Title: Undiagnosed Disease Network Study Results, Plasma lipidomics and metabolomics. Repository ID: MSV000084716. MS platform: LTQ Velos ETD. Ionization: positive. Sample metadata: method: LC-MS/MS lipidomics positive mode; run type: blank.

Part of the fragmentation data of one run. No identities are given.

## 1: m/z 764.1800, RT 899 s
747.093 999
729.132 110
745.478 86
657.190 67

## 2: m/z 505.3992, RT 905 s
150.103 999
163.147 932
101.059 927
183.066 764
366.153 755
251.245 729
92.036 691
458.942 672

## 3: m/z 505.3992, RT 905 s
487.363 999
488.345 345
445.285 280
417.268 165
447.331 164
375.229 133
469.373 127
496.935 126
391.251 100
461.205 83
470.297 82
333.250 80
459.296 78
431.219 76
123.108 65
291.271 62
347.240 59
473.434 57
351.281 56
429.365 55
407.095 52
377.241 44
307.152 43
283.119 42
371.151 42

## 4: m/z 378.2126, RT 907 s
360.360 999
361.212 771
99.039 534
113.055 469
157.168 436
101.092 375
115.121 355
248.106 326
318.199 311
231.062 309
141.113 284
111.145 275
142.093 173
109.142 153
319.077 141
320.267 133
131.114 117
107.061 113
332.259 109
159.030 108
203.121 102
153.105 101
237.204 92
163.001 76
143.172 75
262.237 74
195.142 72
321.292 66

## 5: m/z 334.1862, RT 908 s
317.219 999
316.212 996
115.103 432
169.141 406
97.129 400
215.146 344
101.140 344
171.134 335
204.112 228
113.090 195
99.130 183
111.114 168
123.125 165
109.037 164
299.253 139
257.259 137
157.099 134
155.069 122
131.098 115
139.099 108
149.086 106
271.283 104
181.111 103
306.336 103
274.229 85
95.126 82
110.148 80
298.265 79

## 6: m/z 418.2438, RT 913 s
401.286 999
275.070 698
127.114 402
402.302 298
148.975 244
293.112 227
363.176 226
359.127 215
383.272 135
289.199 124
261.112 101
384.266 100
123.072 99
410.786 86
361.156 85
331.263 81
373.362 75
342.210 73
375.243 60
195.196 51
279.197 48
113.080 47
305.232 45
321.067 43
193.154 42
377.209 40

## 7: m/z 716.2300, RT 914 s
355.070 999
237.079 506
341.018 350
429.089 315
359.029 253
281.051 177
371.102 149
285.010 123
299.062 110
223.064 105
149.045 69
297.081 41
225.043 41
267.000 40

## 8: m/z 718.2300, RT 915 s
355.070 999
357.068 986
237.079 777
356.071 594
431.087 350
343.015 331
341.017 305
281.052 260
359.030 253
239.076 242
342.018 219
361.026 198
429.090 176
285.009 158
360.029 154
299.061 145
238.080 144
430.088 132
149.045 125
373.098 124
371.101 121
301.059 115
283.048 106
266.997 106
282.053 99
223.064 90
287.008 84
225.049 76

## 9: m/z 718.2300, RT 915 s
669.174 999
683.157 421
431.080 316
447.115 232
668.358 186
429.053 151
445.106 124
373.071 119
430.088 116
371.042 99
653.118 96
446.141 95
357.055 70
355.117 58
667.296 56
372.107 49
299.032 47

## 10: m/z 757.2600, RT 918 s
739.540 999
627.354 953
697.823 443
738.672 437
669.378 393
699.334 355
569.349 321
696.836 274
683.170 269
467.232 267
455.331 250
571.409 244
497.285 243
721.611 234
527.209 222
722.664 221
339.210 220
351.216 202
499.294 195
641.523 191
742.607 186
283.260 184
712.844 183
423.196 181
626.454 177
740.575 177
453.226 173
381.257 171

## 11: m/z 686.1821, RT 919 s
669.552 999
668.648 319
651.402 152
667.578 151
556.360 123
431.203 121
429.131 103
626.518 91
625.562 82
239.101 66
309.261 63
656.402 61
627.580 60
597.429 59
642.082 58
540.420 55
579.228 54
355.239 53
650.390 51
609.527 50
633.423 50
591.575 48
357.146 48
369.271 47
496.395 45
555.313 45
325.357 45
396.870 43

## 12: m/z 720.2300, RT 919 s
671.078 999
685.164 476
431.110 201
447.116 178
433.144 132
449.083 111
432.102 104
655.259 100
373.160 92
429.141 55
669.262 50
357.077 50
374.122 50
430.137 50
523.227 47
702.478 45
448.122 44
375.151 43

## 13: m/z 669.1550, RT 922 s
651.198 999
579.101 408
563.094 186
637.166 150
652.219 104
539.332 48

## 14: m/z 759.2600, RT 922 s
741.691 999
184.104 735
699.625 500
281.099 479
629.530 474
645.498 335
628.828 331
671.664 325
513.291 295
742.602 294
499.389 292
655.276 279
282.208 278
515.432 273
383.254 250
321.275 233
555.581 230
713.679 228
341.122 227
504.217 216
724.687 210
413.402 208
503.197 207
557.675 203
701.496 202
647.557 201
313.331 200
627.506 194

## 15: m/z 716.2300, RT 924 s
355.071 999
237.080 487
429.089 320
341.018 290
359.029 255
281.051 148
371.101 132
285.011 117
299.062 110
223.065 71
149.045 57
267.000 44
221.085 43

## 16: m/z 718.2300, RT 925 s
669.118 999
683.163 514
431.093 318
447.110 229
429.073 137
430.198 130
700.295 117
373.080 111
653.164 105
371.039 104
445.272 90
357.050 82
446.243 76
667.674 72
701.509 66
355.081 65
372.239 43
299.078 41

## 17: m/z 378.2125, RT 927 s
360.266 999
361.202 981
157.096 634
99.131 611
97.118 523
115.137 463
141.177 422
111.069 330
248.197 274
343.259 208
318.100 197
290.224 185
123.110 170
101.093 165
142.023 145
231.184 133
359.323 118
191.191 113
315.306 98
226.952 89
332.165 86
258.218 85
320.245 81
121.162 75
212.022 71
342.278 70
131.085 69
327.232 68

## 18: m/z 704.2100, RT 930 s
371.079 999
445.119 752
355.063 390
686.612 153
687.563 110
429.066 105
685.651 103
669.569 62
223.123 61
297.105 51
695.429 49
643.581 49

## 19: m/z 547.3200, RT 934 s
529.487 999
530.408 390
417.267 219
487.215 190
489.387 183
528.527 170
459.348 127
512.313 124
503.327 120
511.393 120
269.074 70
346.260 67
471.393 67
345.356 65
473.334 64
347.200 63
538.704 59
501.429 56
447.344 55
343.220 53
309.300 53
303.269 48
363.365 45
357.328 41
485.469 40

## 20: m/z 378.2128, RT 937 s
360.196 999
361.222 937
99.046 505
115.074 478
97.095 474
248.147 454
113.122 422
157.094 422
101.070 272
343.151 226
318.170 224
141.091 188
111.107 178
155.125 145
85.079 113
109.042 109
319.073 98
320.237 91
138.101 87
231.224 85
131.118 82
121.159 77
342.387 76
285.086 70
271.079 65
336.739 56
117.035 55
133.039 55

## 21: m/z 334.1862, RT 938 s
316.244 999
317.190 936
97.132 415
171.084 388
101.110 347
99.110 306
149.125 249
115.144 219
274.227 214
113.150 203
169.149 202
167.098 195
111.128 135
129.095 119
271.244 117
131.174 114
155.144 113
215.228 113
157.142 112
299.132 112
139.098 110
109.029 102
288.309 88
290.108 76
267.264 75
125.142 72
187.148 65
191.047 64

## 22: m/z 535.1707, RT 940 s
517.372 999
477.073 414
475.172 404
518.275 302
516.600 259
417.944 219
405.119 210
526.790 154
475.979 131
447.467 105
489.477 91
307.236 88
498.851 84
421.295 74
435.362 71
264.999 71
491.230 70
365.327 67
461.354 65
499.497 65
471.407 64
415.160 61
391.269 60
393.260 57
381.271 57
367.277 54
473.511 54
403.355 53

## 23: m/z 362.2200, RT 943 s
345.162 999
344.240 335
99.033 192
157.118 172
113.042 151
327.255 97
101.107 86
115.136 71
301.323 67
232.264 65
316.265 52
303.096 52
111.085 50
302.273 46
109.145 45
260.145 44
334.408 43

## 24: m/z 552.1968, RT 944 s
95.085 999
109.101 539
99.044 459
111.080 381
325.725 342
279.916 336
141.101 335
242.831 334
458.408 330
301.354 310
545.006 300
100.880 283

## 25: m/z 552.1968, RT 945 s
535.420 999
534.412 811
533.452 387
492.365 263
494.360 258
491.384 227
422.343 197
421.319 180
517.402 167
495.294 155
470.427 135
496.366 135
508.404 126
308.277 106
543.202 98
379.252 96
437.302 95
420.286 94
377.234 92
464.333 92
493.388 91
322.969 90
208.059 90
506.377 90
267.236 88
365.311 83
157.086 83
239.089 79

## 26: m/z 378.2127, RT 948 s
361.257 999
360.280 877
99.089 583
141.088 417
97.136 399
113.088 389
157.182 359
248.155 343
318.167 330
343.173 214
101.049 171
111.143 152
342.208 115
131.136 110
139.098 107
171.182 95
154.980 91
277.229 91
231.127 85
85.094 82
359.338 77
195.161 76
98.048 75
334.201 74
238.139 73
264.293 72
125.046 66
213.233 57

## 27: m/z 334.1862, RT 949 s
317.256 999
316.215 690
101.137 266
97.109 238
113.079 222
171.205 209
99.079 207
169.049 207
109.032 175
115.137 173
274.192 168
215.154 159
141.066 156
299.170 151
123.094 150
167.030 137
149.058 117
157.134 101
271.165 86
111.139 73
292.127 56
306.285 55
131.078 55
273.333 52
187.209 46
277.299 46
204.179 44
275.112 43

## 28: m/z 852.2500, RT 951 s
817.168 999
355.087 134
357.078 112
356.101 69
371.149 63
505.178 60
447.229 58
445.160 56
579.168 49
815.824 48
373.138 46
578.451 43
372.072 42
446.153 41

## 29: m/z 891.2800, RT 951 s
873.292 999
831.725 641
855.602 598
761.637 593
687.570 410
830.973 393
703.511 300
633.240 293
803.715 292
771.299 283
701.498 281
617.506 280
793.511 275
659.507 264
591.491 262
647.354 261
619.663 232
645.672 231
603.521 226
833.451 223
589.362 219
435.353 218
575.492 211
530.613 209
587.388 202
588.695 200
601.493 194
817.712 187

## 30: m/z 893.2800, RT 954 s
875.642 999
876.848 541
763.524 411
762.540 276
832.554 272
779.677 234
805.541 231
808.001 220
693.583 213
761.377 205
677.495 205
857.206 191
835.973 189
435.295 182
562.279 172
688.440 171
635.421 168
789.785 166
593.509 156
749.699 155
619.315 151
649.410 149
689.404 143
633.334 136
779.010 134
589.429 132
333.724 132
858.639 131

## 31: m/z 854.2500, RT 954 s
819.209 999
818.437 289
357.000 133
373.142 119
356.101 99
447.147 86
355.080 72
431.127 71
371.261 67
505.133 62
581.172 56
357.985 56
359.080 51
507.072 48
837.524 47
817.249 43

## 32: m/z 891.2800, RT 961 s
873.644 999
831.636 460
761.550 458
855.594 355
872.820 254
833.620 251
575.349 229
830.919 224
633.337 199
817.593 183
461.332 167
503.205 163
445.243 147
515.391 146
547.435 146
856.620 143
874.720 142
847.172 142
861.693 139
645.569 139
545.403 137
617.539 136
265.177 135
629.328 135
760.562 132
591.577 131
535.450 131
703.484 126

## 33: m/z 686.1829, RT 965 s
355.071 999
223.064 490
281.052 402
299.062 291
285.010 179
429.089 154
225.044 136
341.019 127
359.029 94
267.000 89
297.083 51
371.102 47
207.033 43

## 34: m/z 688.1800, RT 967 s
357.068 999
355.071 870
223.064 547
356.071 464
281.052 318
431.087 236
299.061 234
225.059 225
283.049 205
301.059 178
282.052 140
224.064 132
429.088 125
285.010 94
373.101 93
343.016 91
297.083 88
300.062 86
430.089 84
371.101 80
341.018 68
287.008 60
372.103 58
359.028 50
361.028 47
227.039 47
266.999 46
286.011 42

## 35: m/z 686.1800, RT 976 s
355.071 999
223.064 466
281.051 361
299.062 251
429.089 216
297.083 107
371.102 106
285.010 84
225.043 78
341.019 67
359.029 55

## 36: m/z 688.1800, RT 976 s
357.068 999
355.071 878
223.064 727
356.071 483
281.051 461
431.088 267
283.048 264
299.061 234
225.059 231
301.060 195
224.064 184
282.052 182
429.092 143
297.082 108
285.011 106
373.100 104
371.100 101
300.062 100
430.090 81
372.102 78
298.084 75
343.018 63
361.028 48
286.011 47
287.008 46

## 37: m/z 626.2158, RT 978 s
355.071 999
223.064 310
281.052 251
285.010 226
341.019 190
299.063 178
359.029 132
225.044 93
267.000 87
297.082 57
429.090 54

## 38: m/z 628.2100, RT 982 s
357.069 999
355.071 618
356.072 414
223.064 325
285.011 231
283.049 212
343.016 201
281.052 201
225.058 187
299.062 168
287.008 162
361.029 126
301.059 122
431.089 108
341.017 90
224.063 89
342.018 85
282.051 80
373.101 76
266.998 75
359.030 75
465.565 67
227.040 65
360.037 58
268.996 57
94.072 49
154.973 47
539.656 42

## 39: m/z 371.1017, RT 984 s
285.010 999
355.071 780
267.000 498
281.051 78
311.294 66
149.045 65
299.063 56
133.086 46
268.979 41

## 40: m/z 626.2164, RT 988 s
355.071 999
223.064 348
281.051 286
299.062 233
341.017 225
285.011 210
359.030 166
237.080 124
267.000 112
225.043 94
371.101 77
429.088 73
149.045 65
207.032 46
297.082 41

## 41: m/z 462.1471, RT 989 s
342.019 999
360.029 828
430.090 416
341.019 351
359.029 331
149.045 220
147.066 92
225.044 86
265.732 60
205.151 55
387.183 50
198.962 46

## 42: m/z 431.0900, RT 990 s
343.016 999
361.027 819
342.019 394
149.045 311
360.030 307
341.019 247
431.088 236
359.029 191
311.295 102
151.042 97
147.066 80
326.984 46
225.043 42

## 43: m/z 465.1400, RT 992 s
447.998 999

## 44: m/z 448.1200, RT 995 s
432.105 999
141.105 115
290.156 108
289.183 75
431.249 65
142.153 53

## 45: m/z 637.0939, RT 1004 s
460.952 999
149.045 722
221.085 350
147.066 199
475.003 171
281.052 158
415.037 157
344.977 124
299.062 123
239.095 105
167.056 101
581.243 78
326.966 74
549.025 57
341.018 47
478.962 46
525.181 42
359.029 41

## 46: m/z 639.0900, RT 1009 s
462.950 999
149.045 809
221.085 245
460.952 243
461.950 204
283.263 185
147.066 182
151.042 127
311.293 120
477.006 115
239.096 105
223.080 92
417.033 85
299.060 80
222.085 71
346.974 65
167.056 64
345.980 62
282.055 58
209.079 52
150.045 51
430.666 47
193.011 46
218.940 44
149.899 44
225.037 43
242.889 43
235.902 42

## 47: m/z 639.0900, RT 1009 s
551.042 999
417.029 365
477.077 280
414.989 197
416.070 161
550.102 156
221.039 123
621.392 121
223.003 107
509.209 99
281.201 94
579.326 90
549.100 89
475.034 84
283.157 80
476.012 73
222.105 61
311.199 57
630.088 42
309.124 41
620.688 41
462.935 40

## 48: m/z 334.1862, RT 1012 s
317.185 999
316.256 877
97.108 270
101.102 257
171.136 251
115.023 239
274.273 186
99.034 173
149.107 166
111.089 155
299.266 147
123.084 142
167.163 123
109.090 106
306.347 99
267.300 98
276.144 92
113.091 89
215.143 84
165.203 77
290.228 75
204.225 71
178.149 64
127.136 56
181.178 52
298.263 49
125.134 45
203.194 44

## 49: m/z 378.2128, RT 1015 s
360.329 999
361.330 805
115.048 410
99.102 390
97.093 362
141.127 288
248.257 281
113.129 279
123.164 251
157.110 218
111.122 176
195.227 172
318.250 169
342.341 127
95.125 118
290.285 114
159.140 112
343.354 100
137.167 81
220.176 74
125.089 66
336.220 64
320.350 63
131.067 57
139.123 53
325.925 52
181.225 52
164.157 51

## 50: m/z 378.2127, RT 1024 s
360.239 999
361.264 841
99.134 529
113.085 417
157.101 341
97.092 337
248.148 335
141.080 315
111.075 302
318.175 268
115.079 249
155.205 203
101.126 166
343.241 154
142.144 135
305.374 120
325.072 105
185.191 102
314.982 101
316.286 100
153.136 99
109.090 97
191.130 94
301.323 94
356.905 88
231.171 84
175.946 81
195.100 78

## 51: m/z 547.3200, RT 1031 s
529.476 999
530.305 630
417.196 278
528.781 228
379.195 224
361.279 216
487.027 194
489.250 167
512.354 157
459.271 150
538.597 127
511.367 125
289.238 122
503.302 106
433.374 92
473.331 91
341.271 75
357.122 70
375.319 69
211.073 68
347.208 68
123.147 64
471.368 63
415.391 57
485.415 54
501.417 54
443.236 52
285.298 52
